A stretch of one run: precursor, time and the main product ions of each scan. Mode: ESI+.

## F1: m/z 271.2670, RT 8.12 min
m/z 121.1007=95.0 | 134.0932=71.6 | 135.0074=100.0 | 136.1197=70.0 | 172.0773=56.7 | 172.1165=80.0 | 187.1660=45.0 | 191.1459=73.3 | 191.1872=70.0 | 201.1461=86.7 | 212.1341=76.6 | 230.9948=78.4.

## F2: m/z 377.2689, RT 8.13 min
m/z 119.0876=31.9 | 159.1204=55.3 | 186.8857=41.5 | 222.2110=35.1 | 297.6941=46.8 | 305.2374=47.9 | 329.1808=33.0 | 332.9832=28.7 | 342.3084=37.2 | 349.2585=42.6 | 357.2070=42.6 | 359.1430=40.4 | 362.8070=43.6 | 375.1300=81.9 | 375.2396=30.9 | 375.2852=100.0 | 377.2640=88.3.

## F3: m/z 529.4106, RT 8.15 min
m/z 135.1322=4.6 | 173.1283=5.3 | 197.8401=6.2 | 220.1182=6.0 | 239.0983=6.7 | 248.0874=4.9 | 272.2108=5.8 | 280.0620=4.5 | 305.1710=5.8 | 316.2245=4.9 | 343.2845=5.2 | 373.2602=5.0 | 389.3132=4.9 | 408.3260=6.2 | 415.2766=4.4 | 417.3720=4.4 | 442.0529=7.8 | 450.3516=4.5 | 467.2320=6.0 | 506.8815=5.2 | 527.2912=4.7 | 529.4085=100.0.

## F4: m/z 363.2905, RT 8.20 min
m/z 116.9493=27.7 | 144.8923=14.7 | 149.0241=18.9 | 193.1515=25.8 | 232.0789=23.0 | 244.1505=23.5 | 245.9918=20.7 | 275.0358=19.8 | 277.9314=13.8 | 321.3953=4.1 | 340.8077=17.5 | 347.3122=21.2 | 348.2693=17.1 | 359.6900=7.8 | 361.1523=10.6 | 361.1857=14.3 | 361.2430=18.4 | 361.2695=30.9 | 361.3263=11.5 | 361.3641=15.2 | 363.2853=100.0.

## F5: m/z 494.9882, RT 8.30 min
m/z 127.1065=61.0 | 135.0029=94.8 | 243.1529=50.7 | 265.0801=62.3 | 265.1676=46.8 | 269.1623=50.7 | 301.2238=72.7 | 309.1695=55.8 | 355.3207=53.2 | 378.8253=53.2 | 415.3008=52.0 | 429.2340=63.7 | 466.2859=59.7 | 491.2495=58.5 | 491.3642=61.0 | 493.2269=48.0 | 493.2807=63.7 | 493.3329=100.0 | 493.3477=75.3.

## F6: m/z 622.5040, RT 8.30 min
m/z 189.1285=44.3 | 221.1292=32.0 | 236.1500=47.4 | 269.2407=34.0 | 273.2560=43.3 | 287.1640=33.0 | 313.2761=54.6 | 319.9052=42.3 | 352.8041=53.6 | 353.2930=30.9 | 377.2271=36.1 | 425.3176=37.1 | 430.1210=38.1 | 485.3169=66.0 | 486.7692=30.9 | 511.4081=46.4 | 579.3060=32.0 | 605.4471=33.0 | 607.5105=47.4 | 619.3783=36.1 | 620.4335=59.8 | 622.5000=100.0.

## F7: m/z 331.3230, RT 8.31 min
m/z 111.1116=57.8 | 113.1326=66.2 | 124.1155=59.1 | 127.1471=16.9 | 129.9860=38.0 | 135.1023=70.4 | 141.1644=62.0 | 177.0948=57.8 | 184.9969=52.1 | 185.1431=74.7 | 197.2312=77.4 | 240.2850=100.0 | 241.2671=50.7 | 289.1486=49.3 | 290.1639=39.4 | 291.0528=16.9 | 291.2328=54.9 | 313.2768=62.0 | 315.3055=7.0 | 329.2722=52.1 | 329.6975=35.2.

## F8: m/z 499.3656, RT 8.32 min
m/z 89.0558=16.7 | 142.9465=23.4 | 195.1178=16.7 | 226.9490=24.2 | 238.1549=15.4 | 268.0767=15.4 | 324.4031=18.5 | 343.2298=18.1 | 366.1813=16.3 | 381.3054=18.1 | 383.2744=21.6 | 384.9121=17.6 | 415.7114=16.7 | 438.4166=20.7 | 441.1253=15.4 | 457.3950=16.7 | 496.3413=15.4 | 497.2235=14.5 | 497.3292=19.4 | 497.3434=36.1 | 497.3623=23.4 | 499.3607=100.0.

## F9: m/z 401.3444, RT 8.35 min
m/z 95.0841=21.3 | 109.0963=19.3 | 159.1130=25.1 | 163.1424=17.9 | 223.1407=24.2 | 226.9564=24.2 | 229.0781=16.4 | 254.2065=18.8 | 255.2007=19.3 | 271.2435=15.5 | 273.0888=22.2 | 278.0312=17.4 | 278.9711=14.5 | 291.2769=26.1 | 294.1678=14.5 | 315.1253=16.4 | 339.3289=14.5 | 358.1482=16.9 | 381.3559=14.5 | 399.2447=17.9 | 399.2964=10.1 | 401.3432=100.0.

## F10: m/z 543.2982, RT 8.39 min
m/z 89.0105=7.1 | 135.0011=6.8 | 142.9351=13.3 | 265.9522=5.7 | 270.9770=6.7 | 288.2304=6.8 | 294.7099=6.0 | 331.2595=6.3 | 363.0184=6.3 | 372.9252=7.7 | 376.2996=5.3 | 419.2805=8.4 | 439.3200=5.3 | 461.3777=6.3 | 463.4191=6.8 | 502.3610=5.6 | 511.3175=6.8 | 520.5803=5.6 | 532.5178=5.6 | 540.3447=6.0 | 541.4464=6.0 | 543.2910=100.0.

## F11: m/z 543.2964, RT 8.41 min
m/z 125.9379=14.3 | 169.9740=14.6 | 180.0892=14.9 | 211.0684=13.2 | 214.1182=14.9 | 335.1980=11.3 | 338.1227=15.1 | 364.9857=12.7 | 454.2073=10.5 | 457.3131=10.2 | 463.3971=12.7 | 465.4010=9.6 | 473.2870=12.7 | 486.9097=8.5 | 488.2764=13.2 | 488.8747=11.0 | 511.5385=12.1 | 514.1075=11.6 | 522.4760=9.6 | 540.3221=9.4 | 541.3538=9.6 | 543.2928=100.0.

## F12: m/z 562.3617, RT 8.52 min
m/z 90.0009=23.6 | 143.0103=20.0 | 243.1465=19.6 | 255.2349=23.1 | 280.2249=21.8 | 315.0008=17.3 | 336.2516=17.8 | 423.3248=20.0 | 427.1868=19.6 | 485.3598=17.8 | 486.3869=19.1 | 526.3724=18.2 | 532.3549=97.3 | 532.4261=20.9 | 532.8453=50.2 | 533.3633=20.0 | 543.8387=19.1 | 559.4022=24.0 | 559.9594=16.4 | 560.3710=32.4 | 560.4587=29.8 | 562.3553=100.0.

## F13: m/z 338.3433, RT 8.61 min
m/z 108.9006=39.4 | 113.0941=28.3 | 125.1283=38.4 | 135.1181=37.4 | 149.1317=47.5 | 156.1390=45.5 | 171.1721=23.2 | 212.2002=36.4 | 221.2295=98.0 | 226.8627=30.3 | 240.2380=26.3 | 247.2351=43.4 | 254.9138=13.1 | 294.7543=52.5 | 294.8670=31.3 | 295.1234=37.4 | 296.3247=42.4 | 303.3203=52.5 | 304.3054=16.2 | 321.3105=100.0 | 322.3264=53.5.

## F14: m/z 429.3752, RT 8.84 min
m/z 105.0699=5.1 | 107.0499=6.2 | 118.0667=4.4 | 129.0639=5.3 | 129.9903=5.1 | 131.0864=4.7 | 149.1310=5.7 | 165.0696=4.6 | 170.1143=4.8 | 212.1483=5.9 | 215.1513=4.7 | 226.9480=7.8 | 231.1791=5.1 | 303.0747=4.8 | 360.8607=7.4 | 386.3149=4.6 | 399.7333=4.5 | 404.3423=4.8 | 417.9333=4.8 | 426.3730=4.9 | 427.3457=6.7 | 429.3728=100.0.

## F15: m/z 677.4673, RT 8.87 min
m/z 135.0026=61.2 | 226.9499=88.1 | 271.1970=77.6 | 289.0862=64.2 | 295.9243=74.6 | 330.8433=65.7 | 337.3183=62.7 | 419.2483=89.6 | 542.9265=100.0 | 592.4957=65.7 | 634.3735=80.6 | 639.8995=91.0 | 655.3926=86.6 | 656.2183=100.0 | 662.4171=86.6 | 670.4268=74.6 | 673.7870=98.5 | 674.4697=92.5 | 674.9953=65.7 | 675.6826=70.1 | 675.9106=76.1 | 675.9468=92.5.

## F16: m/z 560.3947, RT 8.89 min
m/z 90.0388=6.6 | 135.0012=10.1 | 173.1545=8.2 | 231.1791=8.0 | 270.9711=10.6 | 303.1607=6.9 | 344.1960=10.4 | 355.2458=7.5 | 357.0148=6.9 | 359.0408=8.8 | 378.4460=6.6 | 427.0271=6.9 | 429.2961=9.1 | 451.2772=6.6 | 503.3213=10.6 | 511.9081=7.1 | 523.8466=9.7 | 550.9171=7.1 | 557.3657=7.1 | 557.4407=26.9 | 558.4361=24.3 | 560.3876=100.0.

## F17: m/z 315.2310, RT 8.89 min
m/z 135.0033=94.6 | 177.0495=67.3 | 243.8767=21.8 | 279.2234=52.7 | 308.0601=100.0 | 313.1988=40.0 | 313.2728=85.5.

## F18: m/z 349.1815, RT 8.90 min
m/z 211.0859=29.9 | 218.1708=23.4 | 286.0893=5.2 | 305.6859=28.6 | 314.2987=10.4 | 315.3687=6.5 | 347.1228=27.3 | 347.1747=31.8 | 349.1861=100.0.

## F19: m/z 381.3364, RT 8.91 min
m/z 122.9541=11.8 | 129.9859=13.2 | 135.0014=9.4 | 136.9336=8.9 | 161.8611=11.3 | 195.1315=11.6 | 213.1411=16.9 | 214.9756=11.0 | 247.0167=10.2 | 268.9374=7.3 | 306.8633=5.4 | 311.0683=12.9 | 315.0074=26.1 | 334.8597=10.5 | 340.1833=9.7 | 345.3529=11.8 | 353.3356=6.7 | 367.3474=9.7 | 379.1935=8.1 | 379.2803=7.8 | 379.6785=5.4 | 381.3326=100.0.

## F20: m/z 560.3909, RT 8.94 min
m/z 175.1348=24.1 | 180.8380=19.9 | 219.2097=19.4 | 234.1815=22.2 | 313.3256=25.5 | 338.9618=21.3 | 349.2545=18.1 | 359.0315=18.1 | 447.4296=20.4 | 495.0009=17.6 | 540.5121=18.5 | 544.4151=18.5 | 550.2679=17.1 | 556.7623=34.7 | 557.4345=17.1 | 557.4498=32.4 | 557.9040=17.6 | 558.1249=23.1 | 558.4202=40.7 | 558.4373=31.5 | 558.4495=41.7 | 560.3864=100.0.

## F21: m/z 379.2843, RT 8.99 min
m/z 128.9509=33.1 | 134.9934=20.8 | 158.9395=27.3 | 172.9189=20.8 | 174.9399=27.3 | 237.2340=19.5 | 259.0875=7.1 | 265.9039=24.0 | 320.2471=29.2 | 325.2384=19.5 | 326.1902=27.9 | 334.9359=22.1 | 377.1423=22.7 | 377.1779=28.6 | 377.2969=24.0 | 379.2838=100.0.

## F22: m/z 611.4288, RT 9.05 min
m/z 134.9995=25.0 | 270.9820=27.1 | 281.1357=15.7 | 285.0065=20.4 | 296.9115=25.4 | 317.2094=16.1 | 338.9473=17.9 | 373.9682=16.8 | 404.9231=21.8 | 541.9847=15.7 | 555.3076=16.1 | 588.2844=21.1 | 592.8549=17.1 | 594.2853=16.4 | 607.5601=21.8 | 608.7135=18.6 | 608.8903=18.6 | 609.3372=16.8 | 609.3938=38.6 | 609.5190=16.1 | 609.8975=27.1 | 611.4254=100.0.

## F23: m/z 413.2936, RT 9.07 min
m/z 127.9652=27.5 | 186.9617=27.5 | 223.1167=21.1 | 240.9948=33.1 | 278.2466=28.9 | 296.9115=37.3 | 303.9590=39.4 | 307.9624=19.7 | 342.9345=28.2 | 343.9192=26.0 | 351.9452=16.9 | 352.7409=20.4 | 364.8948=16.9 | 365.3701=16.2 | 371.1678=24.6 | 384.2954=21.8 | 385.7364=29.6 | 396.4218=15.5 | 410.3396=16.9 | 411.2593=28.9 | 411.3052=22.5 | 411.3452=100.0.

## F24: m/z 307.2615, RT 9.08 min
m/z 121.0174=53.2 | 135.0017=47.8 | 149.0955=31.5 | 223.1463=27.0 | 223.9527=28.8 | 274.7780=58.5 | 284.0629=30.6 | 305.1552=100.0 | 305.2161=38.7.

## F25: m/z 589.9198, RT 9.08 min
m/z 124.0843=58.7 | 158.9621=57.3 | 173.0785=53.3 | 200.0972=61.3 | 220.1005=70.6 | 257.1784=61.3 | 272.9764=53.3 | 281.2456=54.7 | 307.2633=60.0 | 307.2989=100.0 | 308.2626=57.3 | 316.0015=56.0 | 332.9064=54.7 | 358.1399=57.3 | 412.0343=64.0 | 471.3148=54.7 | 518.9595=56.0 | 520.0043=54.7 | 535.3928=60.0 | 548.3878=68.0 | 571.2057=72.0 | 587.4183=57.3.

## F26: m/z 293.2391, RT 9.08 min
m/z 90.9760=12.5 | 127.0728=5.6 | 142.1170=5.4 | 160.1326=100.0 | 161.1375=8.9 | 214.2639=11.1 | 215.7844=12.9 | 226.9619=16.2 | 253.1600=10.4 | 273.2175=11.1 | 291.1949=7.5.

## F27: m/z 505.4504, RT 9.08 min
m/z 113.1451=46.8 | 127.1491=51.9 | 135.0951=48.1 | 155.0667=46.8 | 219.2775=60.7 | 251.1941=59.5 | 255.2700=59.5 | 270.9776=50.6 | 282.9403=48.1 | 309.2418=69.6 | 313.3039=100.0 | 340.9211=49.4 | 381.3124=55.7 | 417.3516=50.6 | 439.1537=46.8 | 443.0284=58.3 | 464.1440=53.2 | 493.2984=46.8 | 502.3209=55.7 | 503.1916=55.7 | 503.2719=46.8 | 503.3076=49.4.

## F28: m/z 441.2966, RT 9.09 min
m/z 134.9980=66.7 | 135.1160=66.7 | 161.0819=40.3 | 275.1213=66.7 | 286.9415=56.9 | 287.9639=52.8 | 304.9728=40.3 | 311.2891=51.4 | 314.9834=12.5 | 399.1942=61.1 | 437.9408=31.9 | 439.2029=37.5 | 439.3205=44.4 | 439.3789=40.3 | 441.3007=100.0.

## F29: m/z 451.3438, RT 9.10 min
m/z 112.9566=10.3 | 134.9978=14.3 | 226.9556=18.2 | 255.1266=10.9 | 259.9847=9.1 | 270.9804=13.4 | 309.9837=11.5 | 315.0012=28.9 | 341.1999=9.4 | 342.2153=11.2 | 381.3023=12.8 | 382.2995=12.2 | 382.9964=10.0 | 385.1650=12.2 | 401.7764=13.1 | 403.8975=7.6 | 407.9554=12.2 | 408.9167=16.7 | 436.3921=12.8 | 449.2407=9.1 | 449.3883=8.5 | 451.3391=100.0.

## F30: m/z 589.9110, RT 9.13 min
m/z 121.0698=22.4 | 135.0025=21.1 | 173.0730=18.4 | 201.0836=22.9 | 255.2700=19.7 | 297.0894=18.4 | 315.0574=17.0 | 347.9238=24.7 | 361.1856=23.8 | 362.8556=17.0 | 383.0162=29.1 | 387.9279=23.3 | 451.9829=22.0 | 518.9833=23.3 | 519.9495=17.5 | 586.4440=18.4 | 586.9133=20.2 | 587.3977=48.4 | 587.4499=28.3 | 588.2642=20.2 | 588.4022=37.7 | 589.9080=100.0.

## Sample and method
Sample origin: Homo sapiens
Mass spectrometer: maXis
Material: skin swab
Method: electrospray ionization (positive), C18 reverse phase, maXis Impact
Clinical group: healthy
Extract: ethanol-water (1:1)
Data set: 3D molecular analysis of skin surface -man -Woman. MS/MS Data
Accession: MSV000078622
